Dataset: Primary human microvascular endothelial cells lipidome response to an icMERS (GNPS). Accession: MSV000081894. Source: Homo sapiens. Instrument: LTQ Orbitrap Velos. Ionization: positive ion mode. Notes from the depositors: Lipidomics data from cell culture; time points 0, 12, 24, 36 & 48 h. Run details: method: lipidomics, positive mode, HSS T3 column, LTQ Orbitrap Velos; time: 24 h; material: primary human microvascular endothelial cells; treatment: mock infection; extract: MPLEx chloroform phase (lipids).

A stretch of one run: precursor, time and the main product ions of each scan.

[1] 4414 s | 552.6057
m/z = 300.334; 310.377; 534.651; 272.320; 314.335; 296.353; 535.647; 340.397; 282.334; 301.018; 398.484; 352.415; 496.546; 297.275
Height = 100; 55; 17; 13; 10; 10; 8; 7; 6; 4; 4; 3; 2; 2

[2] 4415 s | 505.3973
m/z = 123.117; 109.100; 97.100; 411.189; 412.111; 95.085; 281.763; 374.796; 104.108; 260.266; 159.119
Height = 100; 61; 56; 47; 46; 46; 38; 37; 36; 36; 35

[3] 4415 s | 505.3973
m/z = 487.544; 296.357; 488.441; 393.371; 137.165; 282.040; 447.444; 379.392; 139.098; 235.197; 418.038; 125.106; 497.713; 153.175; 449.279; 342.229; 448.224; 368.837; 378.094; 267.149; 375.351; 351.437
Height = 100; 17; 15; 10; 9; 9; 8; 8; 7; 6; 6; 6; 6; 5; 5; 5; 5; 4; 4; 4; 4; 4

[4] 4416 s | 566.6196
m/z = 300.367; 272.336; 548.677; 244.308; 520.674; 522.696; 510.615; 370.434; 283.302; 353.417; 549.665; 202.239; 269.331; 395.290; 479.530; 357.441; 508.762; 492.681; 298.356
Height = 100; 87; 27; 25; 21; 14; 12; 11; 6; 5; 5; 5; 4; 3; 3; 3; 2; 2; 2

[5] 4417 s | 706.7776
m/z = 689.785; 552.588; 356.413; 688.891; 660.864; 618.753; 636.805; 352.389; 184.013; 687.658; 619.622; 324.386; 671.881; 357.394; 646.870
Height = 100; 51; 31; 30; 17; 15; 10; 7; 5; 4; 3; 3; 3; 3; 2

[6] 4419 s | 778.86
m/z = 761.738; 372.375; 760.095; 371.417; 370.341; 743.710
Height = 100; 5; 5; 4; 3; 3

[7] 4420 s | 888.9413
m/z = 871.906; 870.941; 853.943; 852.943; 604.717; 835.943; 832.779; 842.769; 829.099; 255.261; 269.182; 872.534; 339.086; 576.547; 603.649; 577.631; 855.007; 325.393; 745.841; 619.828; 563.542; 589.711
Height = 100; 97; 49; 15; 9; 7; 7; 5; 5; 4; 4; 4; 4; 4; 3; 3; 3; 3; 3; 3; 3; 3

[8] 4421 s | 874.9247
m/z = 839.953; 857.992; 857.135; 821.948; 575.549; 601.535; 800.997; 603.564; 577.596
Height = 100; 25; 17; 13; 5; 4; 4; 2; 2

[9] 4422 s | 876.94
m/z = 841.998; 859.952; 577.547; 603.595; 858.964; 823.982; 605.670; 575.594; 841.184; 549.446; 579.589; 802.977
Height = 100; 77; 58; 25; 24; 13; 6; 6; 6; 5; 3; 3

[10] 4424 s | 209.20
m/z = 149.043; 191.103; 167.080; 139.158
Height = 100; 86; 59; 14

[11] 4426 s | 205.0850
m/z = 152.099; 185.029
Height = 100; 96

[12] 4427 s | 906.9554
m/z = 605.518; 607.639; 633.693; 889.104; 579.629; 890.010; 853.933; 842.010; 577.653; 872.026; 635.663; 606.585; 888.306; 551.615; 855.992; 661.604; 823.914; 844.006; 818.836; 800.005; 836.009; 663.681
Height = 100; 42; 23; 22; 11; 11; 10; 9; 9; 9; 9; 7; 6; 5; 5; 4; 4; 4; 4; 4; 3; 3

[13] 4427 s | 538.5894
m/z = 356.388; 338.377; 300.325; 426.466; 384.419; 482.528; 342.372; 408.455; 282.315; 160.169; 370.404
Height = 100; 44; 26; 9; 7; 5; 4; 4; 3; 3; 2

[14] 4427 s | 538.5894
m/z = 356.426; 300.357; 338.415; 384.411; 426.504; 342.398; 468.502; 408.468; 482.578; 357.092
Height = 100; 26; 14; 11; 9; 5; 3; 3; 3; 2

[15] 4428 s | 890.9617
m/z = 873.903; 855.967; 872.833; 838.011; 591.602; 617.733; 566.762; 815.916; 622.731; 590.692; 835.794; 815.082; 827.987; 623.705; 594.660; 606.773; 855.006; 563.554; 835.001; 217.170; 813.480; 605.712
Height = 100; 73; 37; 23; 11; 6; 5; 5; 5; 4; 4; 4; 4; 4; 4; 3; 3; 3; 3; 2; 2; 2

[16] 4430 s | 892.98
m/z = 875.081; 858.016; 857.119; 876.018; 874.176; 837.856
Height = 100; 12; 10; 6; 5; 4

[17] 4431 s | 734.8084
m/z = 184.073; 356.388; 734.810; 338.376; 354.372; 97.101; 580.598; 688.763; 111.117; 300.325; 310.346; 125.132; 282.314
Height = 100; 38; 34; 8; 8; 6; 5; 5; 4; 4; 3; 3; 3

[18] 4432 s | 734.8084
m/z = 717.873; 716.982; 356.370; 688.933; 184.044; 338.420; 580.727; 716.091; 610.852
Height = 100; 15; 13; 7; 7; 4; 3; 3; 3

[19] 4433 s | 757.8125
m/z = 739.826; 673.749; 645.714; 575.609; 589.732; 617.698; 603.659; 519.675; 547.606; 631.732; 687.781; 561.650; 477.508; 505.528; 533.621; 701.769; 463.500; 491.590; 659.767; 421.489; 393.378; 365.350
Height = 100; 15; 13; 13; 11; 11; 11; 11; 10; 10; 10; 9; 9; 9; 9; 9; 8; 8; 8; 8; 7; 6

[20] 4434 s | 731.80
m/z = 713.799; 393.481; 392.429; 701.944; 695.868; 687.859; 703.922; 477.659; 673.903; 714.980; 702.938; 184.120; 699.991; 476.524; 519.652; 661.900; 633.692; 645.753; 704.943; 671.927; 505.664; 591.704
Height = 100; 74; 63; 16; 15; 14; 9; 8; 8; 7; 7; 5; 5; 4; 4; 4; 4; 4; 3; 3; 3; 3

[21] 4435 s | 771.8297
m/z = 753.884; 547.698; 631.718; 617.625; 687.812; 715.904; 603.663; 673.876; 701.791; 575.759; 589.640; 533.557; 561.598; 519.512; 645.707; 477.473; 659.740; 435.449; 505.525; 491.557; 421.444; 379.445
Height = 100; 14; 14; 13; 13; 13; 12; 12; 12; 12; 11; 11; 11; 11; 11; 10; 10; 9; 9; 8; 7; 6

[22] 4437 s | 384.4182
m/z = 366.477; 367.482
Height = 100; 24

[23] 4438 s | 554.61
m/z = 554.614; 297.334; 296.330; 535.599; 298.337; 357.391; 283.318; 536.603; 358.394; 282.315; 301.328; 522.586; 284.322; 300.323; 339.381; 340.385; 269.301; 325.363; 353.398; 302.333; 356.390; 268.295
Height = 100; 91; 68; 34; 20; 16; 15; 15; 12; 8; 8; 8; 6; 6; 4; 3; 3; 3; 3; 3; 3; 2

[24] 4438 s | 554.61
m/z = 357.435; 358.400; 356.439; 283.303; 535.612; 521.674; 282.344
Height = 100; 82; 29; 4; 4; 3; 3

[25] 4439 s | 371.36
m/z = 371.357; 244.212; 261.248; 147.116; 245.216; 216.184; 162.135; 148.120; 260.246; 259.232; 176.151; 258.229; 136.119; 275.262; 190.166; 135.117; 149.131; 150.136; 289.279
Height = 100; 1; 1; 1; 1; 1; 1; 1; 1; 1; 1; 1; 1; 1; 1; 1; 1; 1; 1

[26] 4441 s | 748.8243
m/z = 731.909; 730.883; 426.406; 328.395; 702.900; 552.596; 624.815; 713.836; 594.744; 688.875; 184.133; 692.815; 607.780; 364.389
Height = 100; 44; 8; 6; 6; 6; 6; 5; 4; 4; 3; 2; 2; 2

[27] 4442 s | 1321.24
m/z = 1303.407; 694.637; 1285.477; 666.698; 695.640; 1275.348; 1119.023; 1304.483; 1139.271; 1263.336; 692.579; 1312.852; 714.842; 736.988; 699.715; 1261.119; 738.623; 812.677; 1007.310; 1201.356; 681.725; 710.831
Height = 100; 46; 19; 19; 14; 8; 8; 7; 7; 6; 5; 5; 5; 5; 5; 5; 4; 4; 4; 4; 4; 4

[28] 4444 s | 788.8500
m/z = 771.890; 770.832; 753.892; 184.063; 752.890; 690.888; 603.675; 340.409; 284.310; 730.814; 338.410; 520.703; 647.746; 728.860
Height = 100; 46; 13; 10; 5; 5; 4; 3; 3; 2; 2; 2; 2; 2

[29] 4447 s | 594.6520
m/z = 272.334; 300.298; 356.417; 340.416; 352.413; 282.345; 506.607; 436.525
Height = 100; 29; 10; 6; 4; 3; 3; 3

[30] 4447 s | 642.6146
m/z = 123.116; 530.367; 95.085; 461.498; 510.214; 159.918; 204.839; 359.169; 371.971; 136.847; 117.055
Height = 100; 94; 76; 56; 55; 52; 49; 47; 45; 44; 44

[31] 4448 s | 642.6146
m/z = 625.453; 530.440; 624.597; 268.314; 606.767; 607.493; 584.487; 582.568; 359.375; 340.146; 245.094; 531.383; 250.201; 586.661; 469.467; 626.411; 614.698; 509.424; 341.353; 491.421; 476.560; 434.130
Height = 100; 99; 83; 21; 20; 16; 16; 16; 14; 14; 12; 11; 11; 10; 9; 9; 8; 8; 7; 7; 7; 6

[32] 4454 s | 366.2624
m/z = 309.180; 348.395; 349.395; 340.208; 306.293; 320.281; 296.104; 350.271; 282.296; 311.367; 288.219; 281.343; 279.239; 213.181; 226.168; 97.134; 267.158; 150.001; 193.190; 80.876; 209.173; 123.070
Height = 100; 76; 39; 21; 16; 16; 15; 14; 14; 13; 10; 8; 7; 7; 6; 6; 6; 6; 5; 5; 5; 4

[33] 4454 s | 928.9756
m/z = 911.966; 109.101; 95.085; 123.116; 184.073; 97.101; 673.131; 300.326; 913.003; 132.157; 190.075; 651.616; 525.401; 340.356; 907.660; 311.274; 637.342; 873.869; 681.952; 310.919; 445.454; 227.950
Height = 100; 74; 73; 58; 56; 41; 40; 38; 38; 36; 36; 36; 35; 35; 35; 34; 34; 33; 33; 32; 32; 32

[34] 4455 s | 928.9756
m/z = 912.975; 912.022; 894.997; 893.986; 873.935; 911.114; 870.021; 896.066; 897.842; 876.950; 630.566; 876.009; 884.020; 888.135; 604.669
Height = 100; 53; 14; 13; 7; 4; 4; 4; 3; 3; 3; 2; 2; 2; 2

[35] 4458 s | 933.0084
m/z = 916.179; 898.061; 915.213; 880.150; 605.647; 633.775; 659.776; 577.653; 914.339; 857.118; 858.161; 631.685; 603.691; 661.723; 876.949; 687.800; 870.182; 899.024; 877.898; 549.768; 872.180; 217.164
Height = 100; 88; 38; 24; 17; 16; 9; 7; 6; 6; 5; 5; 5; 4; 4; 4; 3; 3; 3; 3; 3; 2

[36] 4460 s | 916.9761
m/z = 882.016; 900.031; 863.987; 899.109; 843.042; 898.069
Height = 100; 23; 14; 13; 3; 2

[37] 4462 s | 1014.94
m/z = 687.718; 659.676; 715.725; 997.969; 603.616; 631.630; 743.773; 713.714
Height = 100; 76; 51; 33; 12; 9; 3; 2

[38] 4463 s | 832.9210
m/z = 815.941; 814.956; 520.555; 576.771; 797.885; 184.159; 590.659; 734.948; 577.644
Height = 100; 64; 9; 9; 7; 6; 5; 4; 4

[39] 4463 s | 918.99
m/z = 918.994; 900.982; 109.101; 356.387; 901.958; 844.941; 352.393; 594.663; 95.085; 123.117; 111.116; 296.333; 518.180; 310.348; 846.440; 203.142; 286.027; 122.998; 692.933; 882.379; 654.364; 118.929
Height = 100; 3; 2; 2; 2; 2; 2; 2; 2; 2; 1; 1; 1; 1; 1; 1; 1; 1; 1; 1; 1; 1

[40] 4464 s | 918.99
m/z = 884.012; 902.017; 901.188; 865.963; 883.383; 645.686; 619.651; 900.015; 844.960
Height = 100; 55; 18; 13; 10; 6; 3; 2; 2

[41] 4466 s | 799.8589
m/z = 781.993; 716.017; 673.915; 603.839; 561.811; 558.677; 547.555; 729.918; 617.713; 687.868; 743.987; 659.823; 645.883; 589.664; 631.744; 575.685; 533.453; 780.996; 505.618; 559.697; 435.518; 449.534
Height = 100; 11; 11; 11; 10; 10; 10; 10; 9; 9; 8; 8; 8; 8; 8; 8; 8; 7; 7; 7; 6; 6

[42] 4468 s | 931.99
m/z = 915.044; 897.021; 914.176; 913.090; 879.049; 632.646; 606.710; 311.314; 875.845; 631.656; 367.377; 269.244; 297.232; 895.903; 604.725; 409.457; 395.488; 283.279; 423.433; 871.252; 465.406; 662.733
Height = 100; 70; 57; 10; 9; 7; 6; 5; 5; 5; 4; 4; 4; 4; 4; 4; 4; 4; 4; 4; 4; 3

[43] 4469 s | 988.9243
m/z = 690.746; 634.693; 716.777; 689.758; 973.053; 633.687; 604.647; 688.769; 603.662; 662.713; 606.624; 715.818; 578.597; 605.658; 661.720; 687.762; 577.604; 972.411; 718.849; 744.853; 692.774; 660.745
Height = 100; 67; 51; 44; 35; 35; 34; 26; 24; 22; 20; 19; 15; 12; 12; 10; 9; 8; 6; 4; 3; 2

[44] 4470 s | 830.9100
m/z = 813.979; 812.973; 732.942; 795.954; 184.153; 340.350; 284.279; 746.849; 794.917; 452.383; 797.017; 704.838; 774.961; 648.754; 562.696; 770.896; 787.045; 799.015; 789.016; 690.867
Height = 100; 62; 30; 11; 7; 7; 7; 6; 6; 4; 4; 4; 3; 3; 3; 2; 2; 2; 2; 2

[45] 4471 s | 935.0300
m/z = 916.989; 899.993; 899.085; 935.017; 917.992; 879.734; 881.995
Height = 100; 14; 12; 10; 10; 5; 3

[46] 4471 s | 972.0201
m/z = 954.019; 109.101; 257.155; 674.074; 95.085; 489.984; 670.933; 826.969; 269.049; 111.117; 335.076; 951.250; 148.983; 282.144; 279.949; 701.839; 598.934; 883.287
Height = 100; 65; 51; 51; 47; 47; 46; 41; 41; 41; 40; 40; 37; 37; 36; 35; 35; 34

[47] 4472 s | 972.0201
m/z = 954.111; 955.177; 936.052; 937.060; 916.131; 715.835; 940.267; 687.789; 603.687; 912.162; 944.199; 930.054; 633.639; 938.205; 926.188; 844.574; 914.319; 661.758; 942.372; 898.146; 924.280; 918.183
Height = 100; 12; 12; 12; 11; 11; 7; 7; 6; 6; 5; 5; 5; 5; 4; 4; 4; 4; 3; 3; 3; 3

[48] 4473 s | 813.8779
m/z = 795.962; 729.865; 758.023; 645.744; 631.768; 743.904; 687.808; 715.827; 547.718; 589.710; 603.734; 701.828; 673.848; 519.616; 575.683; 617.737; 561.698; 755.963; 505.611; 659.830; 795.073; 533.571
Height = 100; 15; 15; 13; 13; 13; 13; 12; 12; 12; 11; 11; 11; 10; 10; 10; 10; 9; 9; 9; 9; 8

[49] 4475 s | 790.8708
m/z = 773.958; 773.003; 605.635; 592.853; 534.661; 356.403; 552.738; 772.001; 755.997; 745.099
Height = 100; 33; 24; 17; 5; 4; 4; 4; 3; 2

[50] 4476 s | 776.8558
m/z = 759.952; 759.048; 300.370; 272.315; 580.784; 731.039
Height = 100; 22; 13; 5; 2; 2

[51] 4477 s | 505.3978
m/z = 487.540; 281.160; 447.478; 151.169; 443.285; 137.175; 111.092; 351.380; 331.234; 326.395; 406.306; 459.552; 429.517; 393.446; 321.152; 207.249; 408.404; 460.547; 474.136; 496.945; 379.392; 417.506
Height = 100; 14; 13; 11; 10; 10; 10; 9; 8; 7; 7; 7; 7; 7; 6; 6; 6; 6; 6; 6; 6; 6

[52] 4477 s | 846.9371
m/z = 846.936; 590.660; 534.598; 591.664; 828.928; 535.601; 829.931; 592.667; 594.655; 562.629; 830.934; 296.331; 576.645; 536.604; 538.592; 595.658; 563.632; 520.581
Height = 100; 15; 8; 7; 6; 4; 4; 1; 1; 1; 1; 1; 1; 1; 1; 1; 1; 1

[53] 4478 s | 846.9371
m/z = 829.877; 591.522; 535.616; 828.687; 563.724; 590.309; 595.188
Height = 100; 56; 25; 4; 4; 3; 2

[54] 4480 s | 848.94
m/z = 830.332; 592.020; 535.974; 591.015; 829.706; 534.826; 564.028
Height = 100; 35; 20; 18; 8; 7; 3

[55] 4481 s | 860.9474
m/z = 843.989; 843.367; 842.128; 370.368; 576.757; 211.215; 577.649; 825.979; 650.844; 197.240; 592.746; 183.207; 239.235
Height = 100; 66; 11; 6; 5; 4; 4; 3; 3; 2; 2; 2; 2

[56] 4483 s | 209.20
m/z = 149.068; 191.063; 167.060; 166.166
Height = 100; 67; 52; 3

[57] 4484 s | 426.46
m/z = 342.406; 371.788; 282.932; 113.155; 312.286; 185.153; 334.244
Height = 100; 4; 4; 3; 2; 2; 2

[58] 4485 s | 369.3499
m/z = 369.351; 161.132; 147.117; 135.117; 175.148; 243.210; 149.132; 109.101; 259.242; 215.179; 189.164; 257.226; 95.085; 203.179; 233.226; 287.273; 273.257; 123.117; 229.195; 121.101; 247.242; 201.164
Height = 100; 14; 13; 10; 6; 6; 6; 6; 6; 5; 5; 5; 5; 5; 5; 4; 3; 3; 3; 3; 3; 3

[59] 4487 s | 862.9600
m/z = 846.000; 845.174; 844.229; 372.382; 563.577; 591.681; 371.372; 578.709; 370.421; 830.059; 577.652; 589.631
Height = 100; 32; 11; 5; 5; 3; 3; 3; 3; 3; 2; 2

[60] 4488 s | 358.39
m/z = 340.406; 339.402; 341.391
Height = 100; 59; 4
